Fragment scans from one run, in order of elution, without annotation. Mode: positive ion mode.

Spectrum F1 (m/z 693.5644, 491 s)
115.113 12
117.090 16
130.078 11
135.121 14
146.106 18
162.893 12
167.146 13
175.141 19
177.110 15
177.159 17
190.173 14
193.204 15
253.252 14
255.228 18
283.264 220
284.246 11
284.270 26
309.277 52
310.280 28
326.322 15
350.801 16
448.406 14
509.515 13
689.423 11
690.432 10
691.459 19
691.561 11
693.564 999

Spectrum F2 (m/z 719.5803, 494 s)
88.047 13
157.019 12
175.133 16
179.177 11
191.095 11
231.199 17
283.261 16
284.261 16
309.277 334
309.333 11
310.281 60
311.288 14
312.289 10
327.077 19
408.393 10
429.273 10
475.417 12
552.328 11
577.524 13
663.454 16
716.631 12
717.643 14
719.579 999

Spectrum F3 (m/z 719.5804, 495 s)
83.086 11
91.048 9
123.083 13
175.128 11
180.176 9
185.102 12
298.298 12
307.943 10
309.279 302
309.329 9
310.282 54
314.241 11
439.206 10
611.524 11
663.448 29
708.411 10
719.581 999

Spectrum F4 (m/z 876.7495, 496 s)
83.087 15
87.049 15
101.096 16
108.089 29
117.091 27
122.067 17
147.118 20
175.142 16
180.179 16
182.096 15
227.200 22
248.148 15
256.230 15
283.264 228
291.220 23
301.122 17
309.270 69
311.295 324
312.295 95
335.092 15
349.261 28
436.783 17
538.372 16
539.784 18
872.683 23
873.714 19
874.716 55
876.751 999

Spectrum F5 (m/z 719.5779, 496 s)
109.104 12
136.124 16
309.278 370
310.282 47
495.268 24
607.407 21
663.464 18
664.473 14
719.583 999

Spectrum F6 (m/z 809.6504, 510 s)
81.068 6
117.089 16
123.939 5
130.100 5
147.923 5
173.152 6
175.135 7
233.172 7
233.201 6
283.263 30
284.268 17
311.295 21
312.303 9
313.301 6
525.370 5
632.622 10
805.703 8
806.704 12
809.648 999

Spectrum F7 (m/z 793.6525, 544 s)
87.040 6
99.078 10
108.085 29
115.111 6
117.091 26
134.102 5
137.100 7
175.134 33
176.138 7
186.122 5
233.172 9
255.230 6
273.187 6
291.217 11
312.293 9
411.103 6
509.390 12
607.555 5
667.700 6
669.615 7
737.429 5
790.623 6
791.553 11
791.633 25
793.653 999

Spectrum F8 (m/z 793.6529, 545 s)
83.087 8
99.078 9
108.085 16
115.074 8
117.089 42
146.110 7
173.156 10
175.133 15
233.173 5
291.207 6
311.290 24
312.295 16
789.688 6
791.552 11
791.639 36
793.655 999

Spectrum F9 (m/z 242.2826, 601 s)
85.098 90
99.123 112
150.066 157
188.148 54
214.210 128
242.282 999

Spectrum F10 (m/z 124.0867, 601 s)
83.059 29
124.088 999

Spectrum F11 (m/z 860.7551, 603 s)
79.996 15
87.047 19
109.102 12
117.086 17
137.102 13
151.144 12
177.126 11
196.809 16
197.081 12
215.177 13
230.135 21
235.099 38
244.166 12
248.155 16
270.987 11
280.299 14
311.293 203
312.294 53
313.278 13
339.326 24
447.364 12
581.296 12
759.544 18
781.324 18
803.735 19
852.007 12
857.651 14
860.756 999

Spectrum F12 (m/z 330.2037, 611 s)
83.061 117
107.060 49
124.055 79
124.084 468
125.071 117
125.087 123
148.089 225
149.088 71
165.113 805
166.114 148
168.868 82
184.899 57
204.884 73
206.241 110
207.123 999
208.131 132
209.136 40
214.884 97
218.874 106
219.872 71
230.135 201
231.150 99
244.889 49
290.188 68
328.157 66

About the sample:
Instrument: maXis
Run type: blank
Method: RP C18 LC-MS/MS positive, maXis qTOF
Study: AMG 500 antibiotics 09222016
